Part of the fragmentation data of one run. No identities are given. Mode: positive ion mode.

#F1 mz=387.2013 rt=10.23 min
95.046: 4%
123.044: 3%
128.082: 4%
135.117: 4%
147.013: 4%
148.005: 4%
149.044: 5%
163.981: 4%
169.035: 10%
183.057: 6%
190.019: 5%
191.014: 11%
203.050: 6%
220.960: 4%
238.155: 4%
241.984: 5%
250.950: 5%
251.130: 4%
252.117: 4%
252.949: 4%
255.119: 6%
317.978: 6%
318.991: 4%
342.201: 5%
385.177: 5%
385.247: 20%
385.269: 16%
387.199: 100%

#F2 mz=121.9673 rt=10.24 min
80.051: 11%
107.072: 12%
121.965: 100%

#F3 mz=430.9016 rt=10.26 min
90.977: 43%
120.083: 7%
132.990: 8%
139.072: 4%
158.962: 42%
163.001: 12%
169.020: 7%
170.005: 6%
170.035: 6%
171.109: 7%
189.040: 6%
216.926: 6%
218.024: 8%
226.952: 100%
227.951: 7%
229.011: 5%
295.119: 6%
297.171: 6%
313.138: 5%
322.988: 6%
333.108: 6%
359.171: 6%
362.936: 8%
363.189: 5%
428.223: 5%
428.309: 26%
429.281: 25%
429.333: 13%

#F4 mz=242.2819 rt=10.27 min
89.982: 34%
107.966: 100%
119.050: 25%
142.161: 33%
161.103: 36%
172.993: 26%
174.995: 37%
175.039: 37%
175.953: 74%
180.173: 26%
183.093: 24%
185.079: 34%
187.128: 34%
195.965: 57%
197.091: 42%

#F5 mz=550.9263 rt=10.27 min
87.043: 49%
89.059: 34%
147.016: 70%
152.082: 34%
179.066: 36%
184.981: 40%
195.096: 33%
195.971: 41%
207.101: 34%
213.094: 33%
214.980: 36%
215.996: 63%
235.964: 62%
239.950: 49%
288.941: 38%
298.351: 100%
299.121: 36%
339.141: 34%
341.015: 33%
353.134: 36%
396.936: 33%
475.193: 38%
477.258: 37%
480.991: 36%
481.198: 40%
487.139: 47%
549.304: 47%
549.413: 33%

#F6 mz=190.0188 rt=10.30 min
84.046: 6%
87.978: 70%
104.008: 100%
105.004: 16%
105.044: 4%
106.002: 6%
122.011: 5%
134.071: 6%
144.988: 9%
147.016: 21%
147.997: 8%
148.048: 8%
161.016: 5%
175.109: 5%

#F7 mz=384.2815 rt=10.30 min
80.946: 23%
87.977: 31%
147.996: 27%
148.012: 29%
169.004: 34%
170.038: 52%
181.158: 27%
195.976: 67%
203.121: 34%
216.920: 24%
217.003: 31%
228.957: 29%
279.122: 27%
285.139: 27%
314.967: 31%
315.051: 28%
315.198: 38%
317.213: 29%
321.132: 33%
341.193: 35%
349.381: 27%
355.178: 30%
357.160: 45%
365.227: 24%
367.273: 30%
382.229: 29%
382.366: 29%
384.281: 100%

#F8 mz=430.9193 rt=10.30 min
90.976: 29%
129.987: 4%
146.974: 4%
158.964: 33%
173.982: 4%
190.020: 7%
191.008: 5%
211.042: 5%
213.983: 5%
226.809: 4%
226.952: 100%
236.879: 5%
241.014: 6%
294.939: 12%
295.091: 4%
295.897: 4%
298.062: 4%
318.875: 4%
373.229: 4%
383.972: 4%
413.227: 5%
428.304: 25%
429.003: 4%
429.181: 5%
429.243: 5%
429.281: 6%
429.314: 18%
429.415: 6%

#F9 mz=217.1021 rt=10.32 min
80.948: 15%
82.947: 6%
87.981: 3%
90.976: 12%
161.096: 3%
174.115: 3%
197.126: 3%
217.104: 100%

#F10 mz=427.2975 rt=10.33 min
90.976: 26%
101.067: 5%
147.997: 8%
158.964: 26%
158.986: 7%
190.906: 8%
191.943: 6%
195.098: 12%
208.108: 7%
226.257: 6%
226.925: 6%
226.954: 27%
233.024: 10%
235.123: 7%
258.012: 15%
272.926: 7%
289.136: 8%
294.987: 6%
298.339: 8%
311.298: 6%
315.155: 8%
364.989: 6%
378.958: 6%
386.956: 8%
424.915: 7%
425.204: 9%
425.279: 10%
427.303: 100%

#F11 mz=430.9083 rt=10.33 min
90.976: 21%
97.100: 4%
158.963: 8%
162.053: 4%
175.036: 3%
181.083: 3%
223.091: 4%
226.950: 100%
227.736: 3%
229.085: 3%
236.974: 3%
287.997: 5%
294.953: 6%
295.893: 6%
298.131: 3%
303.941: 4%
304.120: 4%
318.205: 4%
328.958: 4%
358.200: 6%
360.970: 3%
363.016: 3%
366.111: 3%
373.157: 3%
428.246: 4%
428.306: 10%
429.036: 4%
429.277: 36%

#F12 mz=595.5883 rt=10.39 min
140.971: 9%
142.969: 10%
181.071: 11%
190.021: 13%
191.015: 13%
193.124: 9%
195.971: 24%
201.054: 9%
220.967: 10%
226.953: 29%
231.988: 11%
235.963: 32%
263.961: 15%
300.950: 11%
327.006: 9%
331.949: 42%
337.113: 12%
366.204: 9%
368.952: 44%
369.958: 12%
386.972: 19%
416.934: 11%
436.946: 16%
463.005: 11%
468.932: 10%
479.959: 9%
504.930: 100%
505.929: 15%

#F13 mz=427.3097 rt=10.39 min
90.978: 36%
116.992: 5%
123.080: 4%
125.124: 4%
142.133: 4%
158.964: 19%
174.939: 4%
179.061: 4%
179.108: 5%
181.087: 4%
185.045: 4%
190.016: 4%
193.011: 4%
226.878: 7%
226.947: 29%
235.124: 4%
256.110: 4%
264.083: 4%
279.071: 4%
296.166: 5%
300.986: 4%
311.884: 4%
314.211: 4%
353.252: 4%
360.964: 4%
381.262: 5%
425.217: 19%
427.304: 100%

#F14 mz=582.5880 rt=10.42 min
90.978: 19%
107.976: 18%
147.016: 16%
148.018: 13%
155.069: 14%
158.961: 18%
172.976: 22%
195.970: 33%
213.986: 20%
226.954: 24%
251.127: 14%
263.954: 32%
282.277: 47%
295.170: 17%
299.310: 20%
331.948: 17%
371.939: 20%
400.961: 13%
467.906: 16%
482.218: 14%
494.902: 17%
535.915: 18%
537.532: 100%
538.545: 29%
559.337: 13%
566.987: 16%
567.382: 13%
580.378: 26%

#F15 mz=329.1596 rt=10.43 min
90.977: 10%
97.027: 5%
122.034: 3%
129.065: 5%
148.008: 5%
149.058: 5%
149.114: 3%
155.106: 6%
158.961: 18%
176.106: 4%
181.920: 4%
195.972: 6%
263.095: 3%
264.060: 3%
266.890: 5%
268.068: 5%
269.147: 5%
283.143: 7%
283.963: 3%
289.146: 6%
295.187: 3%
302.126: 5%
311.013: 5%
326.976: 3%
327.066: 4%
327.145: 9%
327.206: 3%
329.160: 100%

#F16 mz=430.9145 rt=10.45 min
90.978: 35%
135.006: 6%
158.967: 26%
168.033: 11%
174.996: 5%
191.007: 4%
216.926: 5%
226.904: 12%
226.950: 100%
227.025: 5%
240.119: 5%
241.099: 5%
243.020: 5%
254.963: 4%
260.969: 6%
297.145: 7%
322.998: 8%
340.089: 8%
360.969: 5%
362.922: 5%
363.995: 5%
365.072: 5%
370.114: 5%
386.194: 5%
388.987: 4%
428.316: 12%
429.146: 5%
429.285: 33%

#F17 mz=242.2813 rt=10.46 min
82.064: 23%
85.094: 32%
106.949: 27%
107.966: 51%
123.079: 23%
124.115: 26%
158.966: 29%
171.074: 18%
175.008: 44%
175.941: 23%
184.075: 31%
195.969: 100%

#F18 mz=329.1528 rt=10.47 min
80.023: 4%
87.976: 10%
90.976: 18%
91.980: 4%
105.003: 4%
124.087: 6%
125.090: 5%
135.003: 4%
148.010: 4%
149.005: 5%
158.963: 19%
161.070: 6%
191.014: 8%
193.069: 5%
198.069: 4%
198.999: 6%
205.087: 7%
207.122: 12%
208.138: 4%
223.957: 4%
227.140: 7%
256.135: 5%
283.169: 7%
313.119: 4%
313.175: 4%
327.184: 5%
327.250: 9%
329.156: 100%

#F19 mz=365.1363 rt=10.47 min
90.978: 64%
158.964: 61%
159.971: 4%
162.998: 13%
183.995: 4%
184.878: 7%
195.971: 5%
197.078: 6%
198.994: 6%
214.128: 4%
218.975: 5%
219.020: 4%
226.954: 72%
227.955: 8%
230.990: 8%
235.978: 5%
289.139: 4%
293.097: 7%
297.046: 5%
322.968: 6%
348.214: 6%
356.389: 5%
363.127: 4%
363.163: 13%
363.209: 8%
363.248: 4%
363.282: 5%
365.137: 100%

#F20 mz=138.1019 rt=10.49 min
96.084: 4%
98.059: 5%
138.100: 100%

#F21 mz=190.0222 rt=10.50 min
87.952: 6%
87.979: 51%
104.008: 100%
105.002: 29%
107.064: 14%
122.019: 10%
132.057: 9%
132.987: 6%
147.013: 8%
147.929: 11%
148.005: 8%
148.085: 6%
149.106: 10%
165.966: 10%
172.079: 7%
190.022: 10%

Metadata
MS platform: impact
Sample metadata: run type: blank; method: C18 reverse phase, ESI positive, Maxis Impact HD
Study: Malawi Legume Study
